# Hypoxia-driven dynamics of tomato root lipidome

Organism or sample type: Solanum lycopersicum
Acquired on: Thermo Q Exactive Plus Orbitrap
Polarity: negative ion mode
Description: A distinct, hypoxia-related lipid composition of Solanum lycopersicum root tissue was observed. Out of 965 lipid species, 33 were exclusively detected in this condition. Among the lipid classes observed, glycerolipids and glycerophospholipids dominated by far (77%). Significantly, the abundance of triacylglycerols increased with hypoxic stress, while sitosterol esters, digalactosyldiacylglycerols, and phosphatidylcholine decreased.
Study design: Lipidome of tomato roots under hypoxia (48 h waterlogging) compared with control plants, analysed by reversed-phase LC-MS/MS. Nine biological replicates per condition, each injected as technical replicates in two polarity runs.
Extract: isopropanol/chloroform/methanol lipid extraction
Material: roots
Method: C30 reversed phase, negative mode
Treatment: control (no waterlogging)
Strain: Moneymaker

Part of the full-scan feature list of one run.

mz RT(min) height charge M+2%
113.925 11.14 3.1e5 - -
112.981 11.15 1.0e5 - -
112.945 11.15 9.6e4 - -
449.363 11.15 8.7e4 1 -
740.487 11.15 8.5e4 1 -
487.379 11.16 9.8e4 1 -
112.980 11.16 9.6e4 - -
117.935 11.17 4.7e5 - -
113.925 11.17 3.5e5 - -
838.560 11.17 3.2e5 1 16
142.928 11.17 2.5e5 - -
117.918 11.17 2.0e5 - -
145.049 11.17 1.9e5 - -
871.530 11.20 8.5e4 - -
780.518 11.20 7.8e4 - -
113.024 11.21 7.8e4 - -
858.467 11.22 1.1e5 1 42
748.513 11.23 2.3e5 - -
160.978 11.24 1.4e5 - -
870.525 11.24 1.2e5 - -
750.512 11.24 7.9e4 1 -
103.039 11.25 1.0e5 - -
158.910 11.25 6.5e4 - -
749.517 11.26 8.9e4 - -
159.038 11.28 6.6e4 - -
112.980 11.31 1.0e5 - -
117.935 11.31 4.6e5 - -
159.040 11.31 6.1e4 - -
142.928 11.32 3.0e5 - -
130.928 11.32 1.4e5 - -
731.486 11.32 1.3e5 - -
131.034 11.32 9.7e4 - -
100.924 11.34 1.9e5 - -
724.492 11.35 2.0e5 1 14
113.023 11.35 1.7e5 - -
131.914 11.36 1.6e5 1 -
189.920 11.38 5.0e5 - -
113.925 11.38 4.2e5 - -
160.917 11.38 1.5e5 - -
795.526 11.38 6.6e4 - -
115.915 11.38 6.4e4 - -
142.928 11.39 3.5e5 - -
130.928 11.39 1.6e5 - -
158.990 11.39 1.0e5 - -
134.920 11.39 9.4e4 - -
160.891 11.39 6.4e4 - -
114.933 11.40 2.2e5 - -
257.908 11.40 6.4e4 - -
113.987 11.41 4.8e5 - -
817.514 11.41 2.5e5 1 -
118.925 11.41 1.4e5 - -
303.898 11.41 1.3e5 - -
256.906 11.41 7.6e4 - -
728.478 11.41 6.8e4 - -
101.940 11.41 6.1e4 - -
133.922 11.42 3.5e5 - -
118.923 11.42 2.6e5 - -
213.910 11.42 1.5e5 1 -
221.878 11.42 9.6e4 - -
162.892 11.42 8.0e4 - -
210.916 11.42 7.8e4 - -
334.854 11.42 6.1e4 - -
113.925 11.43 3.9e5 - -
134.893 11.43 2.4e5 - -
101.932 11.43 2.2e5 - -
200.858 11.43 2.1e5 - -
145.930 11.43 1.9e5 - -
259.900 11.43 1.3e5 - -
114.988 11.43 1.0e5 - -
199.850 11.43 8.9e4 - -
118.935 11.43 7.8e4 - -
160.934 11.43 7.4e4 - -
113.023 11.45 1.7e5 - -
146.921 11.45 1.7e5 1 -
219.878 11.45 1.5e5 - -
750.507 11.45 1.4e5 1 16
336.855 11.45 7.9e4 - -
796.513 11.46 3.2e5 1 16
112.946 11.46 1.4e5 - -
770.498 11.48 2.1e5 1 -
173.925 11.48 1.1e5 - -
112.987 11.48 1.0e5 - -
116.920 11.49 3.2e5 - -
248.960 11.49 1.3e5 - -
682.487 11.49 7.7e4 - -
113.023 11.50 1.5e5 - -
146.922 11.52 8.8e4 - -
146.922 11.58 9.4e4 - -
705.471 11.58 6.5e4 - -
146.922 11.61 9.7e4 - -
113.023 11.61 8.5e4 - -
146.922 11.66 8.4e4 - -
113.023 11.67 7.8e4 - -
113.023 11.75 7.0e4 - -
117.935 11.77 1.8e5 - -
889.529 11.77 7.0e4 1 -
231.931 11.78 1.5e5 - -
935.520 11.78 6.5e4 1 23
742.547 11.79 3.5e5 1 15
985.610 11.79 3.4e5 1 19
